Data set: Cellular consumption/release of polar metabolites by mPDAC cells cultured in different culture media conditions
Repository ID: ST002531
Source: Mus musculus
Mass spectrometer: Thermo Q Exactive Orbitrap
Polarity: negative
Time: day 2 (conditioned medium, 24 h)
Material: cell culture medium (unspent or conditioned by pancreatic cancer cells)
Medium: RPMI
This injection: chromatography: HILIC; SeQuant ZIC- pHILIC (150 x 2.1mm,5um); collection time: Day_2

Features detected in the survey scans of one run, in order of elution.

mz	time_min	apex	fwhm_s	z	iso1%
638.013	3.95	2.9e4	19	-	-
523.376	3.95	1.9e4	6	-	-
76.971	3.97	1.3e5	17	-	-
357.035	3.97	4.2e4	16	-	-
139.077	3.97	3.3e4	16	-	-
205.093	3.97	2.8e4	13	-	-
184.969	3.99	4.6e4	229	-	-
379.146	3.99	3.2e4	18	-	-
147.031	4.01	7.8e4	12	-	-
138.068	4.01	3.9e4	11	-	-
140.979	4.01	2.1e4	87	-	-
331.002	4.01	1.9e4	7	-	-
157.993	4.03	2.1e4	10	-	-
130.932	4.03	2.0e4	12	-	-
87.046	4.05	9.6e4	14	-	-
111.021	4.05	5.3e4	35	-	-
268.096	4.05	3.5e4	19	-	-
133.043	4.05	2.7e4	14	-	-
299.916	4.05	1.9e4	22	-	-
115.004	4.07	3.5e4	12	-	-
192.090	4.09	3.5e4	13	-	-
227.069	4.11	7.3e4	14	-	-
350.021	4.11	6.5e4	14	-	-
368.031	4.11	2.5e4	10	-	-
427.998	4.11	1.9e4	12	-	-
334.899	4.11	1.9e4	22	-	-
267.093	4.13	2.1e5	14	-	-
184.063	4.13	5.8e4	18	-	-
159.068	4.13	3.2e4	27	-	-
255.091	4.13	3.2e4	19	-	-
159.510	4.13	3.0e4	12	-	-
125.902	4.13	2.1e4	5	-	-
150.057	4.15	3.8e4	13	-	-
398.876	4.15	2.3e4	93	-	-
667.951	4.15	2.0e4	11	-	-
138.057	4.17	2.7e4	16	-	-
662.394	4.17	2.2e4	39	-	-
400.871	4.17	2.0e4	56	-	-
193.102	4.19	2.6e4	22	-	-
144.068	4.19	2.6e4	17	-	-
119.977	4.19	2.2e4	8	-	-
227.999	4.19	1.9e4	12	-	-
133.993	4.23	1.6e5	12	-	-
118.993	4.23	4.9e4	298	-	-
163.091	4.25	3.3e4	12	-	-
357.104	4.25	3.1e4	21	-	-
145.052	4.25	2.2e4	18	-	-
141.925	4.27	4.2e4	29	-	-
865.162	4.27	1.9e4	14	-	-
480.868	4.29	2.5e4	8	-	-
192.035	4.31	3.9e4	30	-	-
139.005	4.31	2.3e4	22	-	-
194.047	4.33	8.2e4	13	-	-
175.026	4.35	5.2e4	33	-	-
255.994	4.35	2.1e4	13	-	-
76.971	4.37	1.4e5	18	-	-
115.034	4.37	3.7e4	12	-	-
104.004	4.37	2.6e4	39	-	-
137.992	4.37	2.2e4	28	-	-
336.901	4.39	1.1e5	138	-	-
115.004	4.39	4.7e4	28	-	-
424.018	4.39	1.9e4	5	-	-
126.954	4.41	3.5e4	11	-	-
133.925	4.41	2.9e4	10	-	-
115.922	4.41	2.4e4	22	-	-
212.004	4.43	6.1e4	12	-	-
338.898	4.43	2.1e4	42	-	-
136.992	4.45	3.2e4	15	-	-
125.901	4.45	3.0e4	47	-	-
204.068	4.47	1.9e5	15	1	15
257.927	4.49	2.4e4	48	-	-
553.759	4.49	1.9e4	8	-	-
159.508	4.51	3.1e4	10	-	-
144.050	4.53	2.0e5	16	-	-
141.925	4.53	4.0e4	87	-	-
179.036	4.55	5.2e4	19	-	-
162.024	4.55	2.5e4	12	-	-
188.067	4.57	4.1e4	19	-	-
159.510	4.57	3.3e4	15	-	-
186.042	4.57	2.4e4	13	-	-
181.102	4.59	1.6e5	15	-	-
281.110	4.59	6.9e4	19	-	-
355.069	4.59	2.3e4	8	-	-
188.941	4.61	8.4e4	263	-	-
267.093	4.61	5.1e4	11	-	-
220.938	4.61	3.8e4	115	-	-
128.943	4.61	2.6e4	10	-	-
115.041	4.63	4.3e4	15	-	-
415.981	4.63	4.1e4	13	-	-
137.988	4.63	2.5e4	25	-	-
115.921	4.65	2.9e4	6	-	-
242.963	4.65	2.5e4	24	-	-
222.079	4.67	5.5e4	18	-	-
502.850	4.69	2.0e4	16	-	-
76.971	4.73	1.3e5	36	-	-
103.041	4.73	2.7e4	18	-	-
638.034	4.73	2.6e4	10	-	-
166.959	4.75	6.9e4	269	-	-
94.978	4.75	4.4e4	75	-	-
299.916	4.75	2.0e4	32	-	-
258.923	4.79	6.0e4	100	-	-
206.952	4.81	2.7e4	87	-	-
104.004	4.81	1.9e4	8	-	-
118.034	4.83	5.2e4	13	-	-
280.117	4.83	2.2e4	13	-	-
259.923	4.83	1.9e4	60	-	-
139.065	4.85	2.1e5	16	-	-
87.002	4.85	3.4e4	6	-	-
292.143	4.85	2.2e4	19	-	-
326.190	4.85	2.0e4	77	-	-
276.934	4.87	7.5e4	223	-	-
115.922	4.87	2.8e4	29	-	-
80.001	4.87	2.8e4	13	-	-
334.998	4.87	2.3e4	7	-	-
90.020	4.91	2.0e5	15	-	-
298.916	4.91	7.5e4	229	-	-
162.961	4.91	4.0e4	33	-	-
115.004	4.91	3.1e4	11	-	-
352.861	4.91	1.9e4	27	-	-
86.025	4.93	4.5e4	17	-	-
199.002	4.93	2.9e4	61	-	-
380.909	4.93	2.4e4	73	-	-
662.396	4.93	2.0e4	25	-	-
389.094	4.97	4.4e4	18	-	-
185.014	5.00	6.6e4	12	-	-
132.013	5.00	4.5e4	17	-	-
424.003	5.00	2.4e4	6	-	-
294.906	5.00	2.4e4	68	-	-
121.030	5.00	1.9e4	50	-	-
96.978	5.02	1.5e5	114	-	-
115.004	5.02	3.6e4	7	-	-
112.972	5.02	3.3e4	11	-	-
113.037	5.02	3.0e4	13	-	-
143.977	5.02	2.0e4	11	-	-
284.943	5.04	1.6e5	12	-	-
177.042	5.04	1.1e5	18	-	-
228.934	5.04	5.4e4	113	-	-
142.052	5.04	5.4e4	12	-	-
277.020	5.06	7.4e4	23	-	-
362.921	5.06	3.2e4	14	-	-
450.986	5.06	2.6e4	12	-	-
286.940	5.06	2.6e4	13	-	-
400.871	5.06	1.9e4	27	-	-
322.080	5.10	2.9e4	13	-	-
428.841	5.10	2.0e4	59	-	-
401.102	5.12	3.3e4	18	-	-
865.168	5.12	2.0e4	16	-	-
148.044	5.14	2.2e4	7	-	-
553.768	5.14	2.1e4	8	-	-
335.000	5.16	2.3e4	6	-	-
400.058	5.18	3.5e4	18	-	-
149.048	5.20	5.5e4	16	-	-
144.031	5.20	3.0e4	18	-	-
236.095	5.20	2.4e4	24	-	-
226.132	5.20	2.3e4	14	-	-
392.072	5.22	6.5e4	17	-	-
115.005	5.22	3.5e4	16	-	-
116.075	5.22	2.0e4	6	-	-
326.127	5.24	2.1e5	20	-	-
134.037	5.24	7.6e4	14	-	-
500.093	5.24	2.9e4	24	-	-
409.088	5.24	2.0e4	19	-	-
540.835	5.24	2.0e4	82	-	-
376.894	5.24	1.9e4	22	-	-
327.131	5.30	3.2e4	17	-	-
104.004	5.30	2.1e4	23	-	-
243.083	5.32	1.6e5	17	-	-
417.049	5.32	3.5e4	18	-	-
238.110	5.32	2.6e4	14	-	-
76.971	5.34	1.6e5	20	-	-
84.952	5.34	1.3e5	13	-	-
350.361	5.34	2.1e4	42	-	-
334.899	5.36	7.2e4	13	-	-
145.025	5.36	6.9e4	19	-	-
257.921	5.36	4.2e4	11	-	-
638.034	5.36	2.6e4	16	-	-
258.917	5.38	1.2e5	13	-	-
153.088	5.38	6.3e4	16	-	-
340.036	5.38	2.3e4	22	-	-
116.026	5.38	2.2e4	64	-	-
248.056	5.38	1.9e4	18	-	-
94.978	5.40	5.0e4	20	-	-
159.510	5.40	3.1e4	16	-	-
164.065	5.40	3.1e4	6	-	-
101.025	5.42	3.7e4	46	-	-
351.135	5.42	2.9e4	10	-	-
662.405	5.42	2.0e4	29	-	-
133.062	5.44	8.1e4	17	-	-
179.086	5.44	2.7e4	19	-	-
260.061	5.46	6.8e4	17	-	-
173.103	5.46	5.4e4	17	-	-
137.968	5.46	2.0e4	26	-	-
135.069	5.48	1.3e5	16	-	-
243.064	5.48	4.7e4	17	-	-
111.021	5.48	4.6e4	29	-	-
148.009	5.48	3.9e4	17	-	-
170.033	5.48	3.4e4	17	-	-
416.017	5.48	3.4e4	16	-	-
164.066	5.48	3.2e4	11	-	-
159.507	5.48	3.1e4	6	-	-
94.973	5.48	2.4e4	10	-	-
130.052	5.50	6.5e4	20	-	-
147.046	5.50	6.4e4	18	-	-
115.005	5.50	3.5e4	25	-	-
190.020	5.50	2.8e4	19	-	-
206.048	5.52	1.9e4	36	-	-
115.922	5.54	2.4e4	41	-	-
265.077	5.56	4.5e4	23	-	-
253.077	5.56	2.5e4	10	-	-
166.019	5.56	2.4e4	13	-	-
138.021	5.56	2.1e4	81	-	-
236.955	5.56	2.0e4	31	-	-
181.052	5.58	4.8e4	17	-	-
88.005	5.58	2.9e4	28	-	-
134.974	5.58	2.2e4	25	-	-
382.030	5.58	2.1e4	13	-	-
99.926	5.60	2.0e4	36	-	-
165.021	5.62	2.5e4	13	-	-
192.034	5.64	2.4e4	19	-	-
383.083	5.64	2.2e4	19	-	-
330.864	5.64	2.2e4	29	-	-
474.846	5.64	2.0e4	25	-	-
274.882	5.66	5.8e4	142	-	-
208.063	5.66	5.6e4	25	-	-
412.094	5.66	2.1e4	40	-	-
273.885	5.68	1.5e5	148	-	-
254.884	5.68	1.2e5	40	-	-
166.083	5.68	6.5e4	37	-	-
865.163	5.68	2.2e4	30	-	-
523.381	5.68	2.1e4	90	-	-
396.117	5.68	2.1e4	24	-	-
192.913	5.70	1.3e5	146	-	-
277.966	5.70	4.8e4	137	-	-
400.017	5.70	3.3e4	14	-	-
424.004	5.70	2.8e4	6	-	-
638.047	5.70	2.7e4	12	-	-
168.052	5.70	2.0e4	52	-	-
662.401	5.70	1.9e4	11	-	-
76.971	5.72	1.5e5	18	-	-
466.109	5.72	1.3e5	24	1	29
350.863	5.72	1.3e5	35	1	30
209.117	5.72	8.1e4	17	-	-
474.095	5.72	3.9e4	23	-	-
351.986	5.72	3.7e4	12	-	-
129.020	5.72	3.6e4	56	-	-
227.131	5.72	2.2e4	16	-	-
242.105	5.72	1.9e4	46	-	-
178.019	5.74	1.0e5	16	-	-
171.034	5.74	4.1e4	22	-	-
210.933	5.74	3.7e4	24	-	-
161.047	5.74	3.3e4	39	-	-
137.988	5.74	2.2e4	41	-	-
176.897	5.74	2.1e4	30	-	-
100.005	5.74	1.9e4	41	-	-
202.110	5.76	1.1e5	25	-	-
91.041	5.76	8.0e4	18	-	-
74.024	5.76	7.1e4	13	-	-
414.879	5.76	3.7e4	31	-	-
93.047	5.76	2.4e4	12	-	-
233.976	5.76	2.3e4	34	-	-
324.036	5.76	2.2e4	18	-	-
159.068	5.76	2.1e4	34	-	-
286.914	5.76	2.0e4	26	-	-
119.051	5.78	8.9e4	14	-	-
147.069	5.78	7.1e4	13	-	-
270.891	5.78	4.2e4	35	-	-
198.025	5.78	4.1e4	12	-	-
233.926	5.78	3.0e4	17	-	-
174.964	5.78	2.2e4	46	-	-
252.886	5.80	1.1e5	102	-	-
174.956	5.80	8.4e4	69	-	-
135.946	5.80	6.9e4	137	-	-
106.051	5.80	4.1e4	18	-	-
122.026	5.80	2.8e4	17	-	-
163.063	5.80	2.7e4	30	-	-
362.061	5.80	2.6e4	29	-	-
314.125	5.80	2.2e4	26	-	-
513.169	5.80	1.9e4	25	-	-
294.147	5.80	1.9e4	13	-	-
332.014	5.82	2.2e5	17	1	10
158.047	5.82	1.3e5	17	-	-
77.015	5.82	7.4e4	10	-	-
517.041	5.82	6.3e4	19	1	27
91.031	5.82	4.3e4	8	-	-
80.917	5.82	3.4e4	71	-	-
144.031	5.82	2.4e4	13	-	-
428.841	5.82	2.1e4	29	-	-
131.037	5.84	1.2e5	16	-	-
208.936	5.84	9.9e4	31	-	-
196.905	5.84	9.9e4	152	-	-
337.031	5.84	4.6e4	19	-	-
323.038	5.84	3.9e4	17	-	-
499.153	5.84	3.5e4	29	-	-
332.862	5.84	2.5e4	32	-	-
553.773	5.84	2.2e4	6	-	-
173.959	5.86	1.2e5	76	-	-
485.137	5.86	4.1e4	31	-	-
82.030	5.86	2.2e4	16	-	-
411.093	5.88	1.1e5	64	-	-
188.094	5.88	4.9e4	97	-	-
226.085	5.88	3.5e4	18	-	-
409.992	5.88	2.8e4	13	-	-
335.905	5.88	2.8e4	44	-	-
544.086	5.88	2.6e4	20	-	-
292.894	5.88	2.0e4	35	-	-
170.998	5.90	2.1e5	154	-	-
314.016	5.90	3.2e4	14	-	-
162.031	5.90	2.7e4	12	-	-
865.184	5.90	2.1e4	17	-	-
94.989	5.90	2.0e4	31	-	-
310.904	5.92	5.8e4	31	-	-
76.971	5.94	1.5e5	29	-	-
232.926	5.94	1.4e5	45	-	-
638.056	5.94	2.5e4	8	-	-
135.032	5.94	2.4e4	10	-	-
337.901	5.96	2.8e4	43	-	-
234.923	5.96	2.0e4	25	-	-
297.920	5.98	2.7e4	29	-	-
290.896	6.02	3.1e4	29	-	-
149.065	6.04	2.5e4	8	-	-
273.987	6.05	1.3e5	15	-	-
444.944	6.05	1.1e5	13	-	-
269.981	6.05	9.3e4	15	-	-
271.977	6.05	4.5e4	9	-	-
199.074	6.05	3.2e4	11	-	-
103.016	6.07	2.2e5	14	-	-
156.965	6.07	9.8e4	12	-	-
369.976	6.07	9.7e4	13	-	-
365.970	6.07	8.8e4	8	-	-
447.954	6.07	5.1e4	7	-	-
205.073	6.07	3.9e4	10	-	-
74.223	6.07	2.0e4	6	-	-
187.050	6.09	2.3e5	9	-	-
287.992	6.09	1.4e5	8	-	-
154.949	6.09	8.9e4	77	-	-
291.002	6.09	4.8e4	11	-	-
201.115	6.09	2.8e4	12	-	-
291.998	6.11	1.8e5	14	-	-
348.955	6.11	7.4e4	15	-	-
226.077	6.11	5.3e4	13	-	-
140.073	6.11	2.7e4	56	-	-
136.042	6.13	1.5e5	20	-	-
214.020	6.13	8.9e4	20	-	-
122.969	6.13	8.8e4	174	-	-
262.991	6.13	7.5e4	14	-	-
335.002	6.13	7.0e4	6	-	-
167.031	6.13	5.8e4	15	-	-
196.010	6.13	5.6e4	21	-	-
131.085	6.13	5.2e4	18	-	-
217.113	6.13	5.0e4	9	-	-
586.759	6.13	4.9e4	14	-	-
80.966	6.13	4.6e4	20	-	-
463.924	6.13	4.1e4	6	-	-
192.244	6.13	4.0e4	21	-	-
272.974	6.13	3.5e4	11	-	-
173.090	6.13	3.4e4	21	-	-
79.105	6.13	3.4e4	19	-	-
158.588	6.13	3.1e4	22	-	-
121.884	6.13	3.0e4	22	-	-
88.781	6.13	2.9e4	7	-	-
81.197	6.13	2.7e4	9	-	-
125.902	6.13	2.6e4	9	-	-
98.968	6.15	2.1e5	203	-	-
553.767	6.15	7.4e4	9	-	-
523.381	6.15	7.1e4	7	-	-
159.454	6.15	5.9e4	9	-	-
159.571	6.15	5.6e4	16	-	-
250.850	6.15	5.4e4	13	-	-
104.413	6.15	5.2e4	14	-	-
112.041	6.15	4.9e4	20	-	-
144.137	6.15	4.6e4	16	-	-
294.399	6.15	4.6e4	24	-	-
162.539	6.15	4.4e4	18	-	-
129.018	6.15	4.4e4	20	-	-
221.007	6.15	4.3e4	18	-	-
185.014	6.15	4.2e4	8	-	-
74.216	6.15	4.1e4	14	-	-
566.585	6.15	4.0e4	13	-	-
211.733	6.15	3.9e4	19	-	-
197.527	6.15	3.7e4	24	-	-
133.056	6.15	3.7e4	19	-	-
105.986	6.15	3.5e4	16	-	-
320.558	6.15	3.5e4	21	-	-
85.177	6.15	3.2e4	18	-	-
113.226	6.15	3.2e4	19	-	-
74.234	6.15	2.5e4	16	-	-
136.108	6.17	1.1e5	13	-	-
159.512	6.17	1.1e5	8	-	-
132.092	6.17	8.1e4	11	-	-
85.030	6.17	7.1e4	15	-	-
192.003	6.17	6.9e4	20	-	-
753.663	6.17	5.5e4	20	-	-
147.031	6.17	5.1e4	13	-	-
216.296	6.17	5.0e4	9	-	-
128.692	6.17	4.7e4	16	-	-
184.704	6.17	4.7e4	20	-	-
136.086	6.17	4.7e4	19	-	-
107.594	6.17	4.5e4	18	-	-
411.496	6.17	4.3e4	20	-	-
232.614	6.17	4.2e4	21	-	-
